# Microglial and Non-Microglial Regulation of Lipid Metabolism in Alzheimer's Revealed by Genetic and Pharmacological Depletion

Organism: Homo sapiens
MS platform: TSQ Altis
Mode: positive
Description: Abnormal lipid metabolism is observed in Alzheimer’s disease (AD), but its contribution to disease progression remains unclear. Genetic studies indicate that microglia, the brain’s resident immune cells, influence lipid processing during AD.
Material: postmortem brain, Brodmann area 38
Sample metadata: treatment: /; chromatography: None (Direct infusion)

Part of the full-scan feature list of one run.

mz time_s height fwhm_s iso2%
558.8 16 3.1e5 7 -
580.7 16 3.0e5 13 -
520.2 16 2.9e5 39 -
932.4 16 2.0e5 9 -
993.2 17 3.5e5 6 -
924.7 17 3.4e5 27 -
896.3 17 3.3e5 22 -
906.4 17 3.0e5 14 -
866.9 18 2.9e5 9 -
961.0 18 2.7e5 18 -
939.9 19 3.7e5 16 -
823.0 19 3.7e5 21 -
911.1 19 3.0e5 11 -
870.4 19 2.9e5 9 -
889.6 19 2.7e5 14 -
689.9 20 3.7e5 27 -
983.4 20 2.6e5 5 -
981.2 20 2.5e5 16 -
510.2 20 2.2e5 7 -
503.3 20 2.1e5 15 -
615.1 21 4.1e5 10 -
601.6 21 4.0e5 14 -
939.3 21 3.5e5 8 -
884.3 21 3.3e5 52 -
552.2 21 2.9e5 19 -
885.6 21 2.9e5 19 -
877.3 21 2.8e5 5 -
907.3 21 2.8e5 9 -
958.6 21 2.4e5 10 -
746.0 22 3.9e5 8 -
869.3 22 3.1e5 29 -
978.0 22 2.8e5 24 -
858.5 23 4.0e5 24 -
823.9 23 3.9e5 15 -
985.8 23 3.3e5 12 -
636.9 23 3.3e5 6 -
843.1 23 3.2e5 15 -
974.8 23 3.0e5 10 -
991.2 23 3.0e5 12 -
957.1 24 3.3e5 24 -
621.9 24 3.2e5 12 -
965.4 24 3.1e5 7 -
545.7 24 2.8e5 5 -
553.6 24 2.5e5 11 -
707.7 25 3.9e5 16 -
709.8 25 3.5e5 6 -
568.6 25 3.5e5 9 -
880.7 25 3.5e5 21 -
719.3 25 3.4e5 14 -
992.4 25 3.3e5 30 -
827.2 25 3.3e5 6 -
912.0 25 3.1e5 5 -
542.5 25 3.1e5 7 -
977.3 25 3.0e5 18 -
555.0 25 3.0e5 14 -
995.5 25 2.8e5 9 -
872.2 25 2.4e5 15 -
863.5 26 3.5e5 41 -
550.6 26 3.4e5 17 -
891.7 26 3.3e5 7 -
628.6 26 3.2e5 15 -
979.2 26 2.9e5 13 -
954.4 26 2.6e5 33 -
668.1 27 3.7e5 9 -
989.8 27 3.3e5 47 -
982.7 27 3.3e5 32 -
591.2 28 3.9e5 30 -
678.7 28 3.6e5 18 -
990.7 28 3.5e5 18 -
974.4 28 3.5e5 11 -
580.1 28 3.3e5 22 -
924.1 28 3.1e5 26 -
536.1 28 3.1e5 5 -
980.6 28 2.9e5 9 -
610.2 28 2.9e5 10 -
568.2 28 2.9e5 11 -
865.9 29 3.8e5 12 -
698.1 29 3.7e5 27 -
953.4 29 3.5e5 13 -
960.0 29 3.4e5 312 -
584.7 29 3.1e5 8 -
955.3 29 3.0e5 11 -
534.3 29 2.8e5 7 -
936.4 29 2.8e5 7 -
995.8 29 2.7e5 24 -
517.9 29 2.5e5 9 -
592.7 29 2.2e5 7 -
728.0 30 4.1e5 10 -
642.5 30 4.0e5 11 -
611.4 30 3.7e5 14 -
879.6 30 3.7e5 39 -
906.8 30 3.6e5 31 -
671.9 30 3.5e5 42 -
578.0 30 3.4e5 14 -
659.2 30 3.0e5 10 -
912.4 30 3.0e5 9 -
663.9 31 3.9e5 12 -
622.2 31 3.6e5 10 -
997.2 31 3.6e5 12 -
994.1 31 3.5e5 17 -
551.9 31 2.9e5 33 -
938.3 31 2.9e5 12 -
918.0 32 3.6e5 22 -
887.5 32 3.4e5 20 -
972.2 32 3.3e5 11 -
959.2 32 3.2e5 51 -
925.7 32 3.1e5 45 -
638.2 32 2.8e5 9 -
536.5 32 2.8e5 14 -
590.9 32 2.4e5 7 -
510.2 32 1.7e5 7 -
881.8 33 3.0e5 20 -
939.5 33 2.9e5 17 -
958.3 33 2.9e5 15 -
926.4 33 2.6e5 32 -
685.8 34 3.9e5 8 -
569.0 34 3.5e5 36 -
956.1 34 3.0e5 24 -
908.6 34 2.9e5 34 -
876.9 34 2.9e5 22 -
923.2 34 2.6e5 12 -
904.5 34 2.6e5 10 -
863.1 34 2.5e5 6 -
897.0 34 2.4e5 5 -
911.5 35 4.0e5 283 -
832.0 35 3.9e5 10 -
627.5 35 3.9e5 19 -
596.7 35 3.8e5 23 -
641.7 35 3.7e5 13 -
933.6 35 3.0e5 36 -
839.2 36 3.7e5 23 -
944.0 36 3.6e5 36 -
717.4 36 3.4e5 9 -
890.4 36 3.2e5 25 -
891.3 36 3.2e5 14 -
872.9 36 2.7e5 9 -
960.6 36 2.7e5 19 -
955.6 36 2.7e5 14 -
858.7 37 4.0e5 16 -
516.3 37 3.8e5 31 -
645.8 37 3.6e5 13 -
867.0 37 3.4e5 18 -
910.1 37 3.3e5 25 -
690.2 37 3.0e5 15 -
942.1 37 3.0e5 13 -
951.3 37 3.0e5 27 -
992.1 37 3.0e5 15 -
983.3 37 2.3e5 12 -
540.1 37 2.2e5 29 -
859.2 37 2.2e5 6 -
978.8 38 3.6e5 19 -
912.0 38 3.4e5 7 -
881.1 38 3.3e5 277 -
871.3 38 3.2e5 15 -
628.1 38 2.9e5 31 -
980.8 38 2.9e5 17 -
974.0 38 2.9e5 20 -
663.3 39 3.7e5 19 -
878.7 39 3.1e5 14 -
863.9 39 2.7e5 8 -
729.1 40 3.9e5 12 -
971.8 40 3.5e5 8 -
957.5 40 3.4e5 17 -
942.9 40 3.4e5 272 -
987.9 40 2.9e5 40 -
991.3 40 2.7e5 12 -
996.7 41 3.5e5 47 -
677.6 41 3.1e5 4 -
842.1 41 2.6e5 4 -
976.4 41 2.5e5 12 -
581.8 42 3.9e5 7 -
707.8 42 3.8e5 10 -
560.6 42 3.4e5 24 -
600.2 42 3.4e5 12 -
942.5 42 3.4e5 39 -
953.2 42 3.3e5 7 -
853.2 42 3.3e5 6 -
864.5 42 3.1e5 14 -
937.3 42 3.1e5 21 -
587.7 42 2.9e5 14 -
522.1 42 2.5e5 32 -
543.2 42 2.4e5 14 -
883.8 43 4.0e5 19 -
953.7 43 3.7e5 273 -
725.9 43 3.6e5 19 -
941.1 43 3.5e5 22 -
873.5 43 3.4e5 5 -
950.6 43 3.2e5 25 -
938.1 43 3.0e5 12 -
532.8 43 3.0e5 7 -
888.9 43 2.7e5 18 -
624.2 44 3.7e5 20 -
623.5 44 3.5e5 24 -
973.6 44 3.5e5 43 -
921.3 44 3.4e5 32 -
920.4 44 3.3e5 35 -
696.8 44 3.1e5 10 -
887.9 44 2.9e5 14 -
541.2 44 2.8e5 13 -
984.1 44 2.7e5 14 -
940.4 44 2.6e5 13 -
509.8 44 2.0e5 7 -
666.8 45 3.6e5 10 -
549.9 45 3.4e5 16 -
923.9 45 3.2e5 10 -
978.6 46 4.1e5 15 -
751.2 46 3.8e5 7 -
993.1 46 3.5e5 14 -
991.6 46 3.5e5 12 -
912.2 46 3.0e5 9 -
536.2 47 3.8e5 17 -
874.1 47 3.7e5 258 -
517.4 47 3.1e5 14 -
904.7 47 3.1e5 263 -
955.2 47 2.9e5 11 -
951.7 47 2.9e5 12 -
994.7 47 2.6e5 16 -
936.6 48 3.7e5 24 -
900.0 48 3.1e5 11 -
966.3 48 3.1e5 8 -
886.3 48 2.8e5 9 -
985.0 48 2.7e5 9 -
542.7 48 2.5e5 9 -
844.1 48 2.2e5 262 -
908.8 49 3.7e5 14 -
974.7 49 3.5e5 17 -
882.8 49 2.9e5 11 -
637.9 49 2.5e5 5 -
862.9 50 3.9e5 10 -
578.3 50 3.5e5 21 -
558.2 50 3.3e5 18 -
624.0 50 3.3e5 257 -
987.0 50 3.1e5 16 -
873.7 51 3.5e5 270 -
837.8 51 3.4e5 25 -
580.5 51 3.2e5 17 -
981.9 51 2.8e5 8 -
891.7 52 3.5e5 268 -
925.2 52 3.1e5 269 -
986.3 52 3.0e5 23 -
933.6 52 3.0e5 6 -
542.1 52 3.0e5 32 -
583.8 52 2.6e5 15 -
508.1 52 2.5e5 24 -
641.6 53 4.0e5 8 -
859.3 53 4.0e5 11 -
574.6 53 3.9e5 6 -
874.7 53 3.8e5 263 -
959.6 53 3.7e5 268 -
957.9 53 3.4e5 318 -
615.2 53 3.3e5 13 -
530.8 53 2.4e5 5 -
570.5 54 3.7e5 10 -
569.8 54 3.7e5 12 -
549.3 54 3.3e5 13 -
952.2 54 3.0e5 251 -
889.4 54 2.9e5 36 -
939.1 54 2.9e5 260 -
989.1 54 2.8e5 259 -
584.6 54 2.7e5 8 -
981.3 54 2.7e5 19 -
995.1 54 2.5e5 248 -
519.2 54 2.2e5 8 -
592.0 55 3.9e5 11 -
583.0 55 3.7e5 7 -
667.5 55 3.5e5 12 -
568.1 55 3.4e5 8 -
895.4 55 3.4e5 292 -
698.2 55 3.4e5 252 -
520.3 55 1.8e5 11 -
571.1 56 3.6e5 16 -
702.4 56 3.6e5 270 -
901.3 56 3.5e5 259 -
998.8 56 3.0e5 256 -
558.5 56 2.3e5 6 -
578.9 57 3.9e5 34 -
858.5 57 3.8e5 259 -
518.2 57 3.6e5 28 -
571.7 57 3.3e5 23 -
972.7 57 3.2e5 266 -
986.7 57 3.2e5 247 -
950.6 57 2.6e5 255 -
943.5 58 4.1e5 250 -
538.5 58 3.7e5 5 -
993.8 58 3.6e5 280 -
626.7 58 3.6e5 10 -
729.4 58 3.4e5 252 -
591.3 58 3.1e5 8 -
554.0 58 3.1e5 14 -
863.5 58 3.1e5 252 -
543.1 58 2.7e5 7 -
517.2 59 3.9e5 4 -
920.7 59 3.4e5 273 -
646.0 59 3.2e5 8 -
922.2 59 3.2e5 268 -
921.3 59 3.1e5 256 -
940.1 59 3.0e5 254 -
976.8 59 2.3e5 254 -
515.1 59 2.0e5 7 -
675.9 60 4.0e5 253 -
864.8 60 3.8e5 249 -
877.8 60 3.5e5 258 -
956.3 60 3.4e5 250 -
918.8 60 3.2e5 273 -
985.4 60 3.1e5 256 -
880.0 60 3.1e5 252 -
997.8 60 3.1e5 260 -
955.5 60 3.0e5 267 -
976.3 60 2.8e5 259 -
969.0 60 2.1e5 250 -
892.6 301 3.6e5 310 -
991.1 301 3.2e5 257 -
969.6 301 2.9e5 283 -
996.9 301 2.8e5 257 -
876.1 302 3.5e5 7 -
941.9 302 3.1e5 258 -
987.1 302 3.1e5 261 -
856.2 302 3.0e5 258 -
841.8 303 3.5e5 255 -
926.0 303 3.2e5 266 -
895.8 303 3.1e5 257 -
659.0 303 3.1e5 6 -
809.4 304 3.3e5 250 -
974.6 304 3.2e5 256 -
864.2 304 2.6e5 259 -
973.1 304 2.4e5 9 -
896.5 305 3.7e5 259 -
884.0 305 3.4e5 3 -
690.6 305 3.3e5 10 -
979.0 305 2.9e5 249 -
954.4 305 3.1e5 29 -
968.1 305 2.7e5 10 -
894.1 305 2.2e5 7 -
706.8 306 3.6e5 262 -
601.8 306 3.4e5 247 -
995.7 306 3.2e5 260 -
904.4 306 3.0e5 7 -
866.9 306 2.4e5 250 -
744.8 307 4.0e5 258 -
653.9 307 3.9e5 5 -
749.8 307 3.8e5 5 -
725.9 307 3.6e5 258 -
984.5 307 2.9e5 270 -
965.6 307 2.5e5 10 -
950.1 308 4.1e5 262 -
602.4 308 3.7e5 9 -
955.8 308 3.5e5 34 -
886.5 308 3.3e5 253 -
919.6 308 3.0e5 259 -
873.3 308 2.9e5 11 -
957.6 308 2.6e5 8 -
963.5 308 2.1e5 6 -
979.4 309 3.3e5 11 -
902.1 309 3.0e5 11 -
895.4 309 3.0e5 22 -
893.8 309 2.9e5 286 -
624.5 309 3.7e5 14 -
857.4 309 3.4e5 7 -
981.0 309 3.3e5 11 -
969.9 309 1.6e5 5 -
650.6 310 4.1e5 10 -
881.0 310 3.3e5 7 -
854.0 310 3.2e5 6 -
934.2 310 3.2e5 17 -
912.1 310 3.1e5 22 -
967.0 310 2.4e5 10 -
897.4 311 3.9e5 15 -
996.5 311 3.5e5 14 -
858.1 311 3.2e5 14 -
885.8 311 3.2e5 289 -
964.6 311 3.1e5 256 -
977.2 311 2.2e5 252 -
831.5 312 3.8e5 7 -
868.3 312 3.7e5 14 -
667.4 312 3.4e5 10 -
950.8 312 3.2e5 16 -
879.2 312 2.9e5 4 -
882.4 313 3.6e5 288 -
997.4 313 3.5e5 278 -
836.9 313 4.1e5 4 -
889.9 313 3.7e5 6 -
872.6 313 3.5e5 358 -
978.6 313 3.4e5 261 -
867.9 313 3.2e5 12 -
958.8 313 3.1e5 281 -
977.7 313 3.0e5 300 -
983.6 313 2.6e5 9 -
879.6 314 3.6e5 14 -
953.4 314 3.6e5 20 -
991.3 314 3.4e5 17 -
936.3 314 2.7e5 10 -
874.6 315 3.9e5 24 -
826.2 315 3.9e5 9 -
827.3 315 3.6e5 5 -
623.9 315 3.4e5 14 -
949.7 315 3.4e5 10 -
974.1 315 3.3e5 26 -
925.1 315 2.5e5 26 -
877.6 316 4.0e5 18 -
939.8 316 3.8e5 269 -
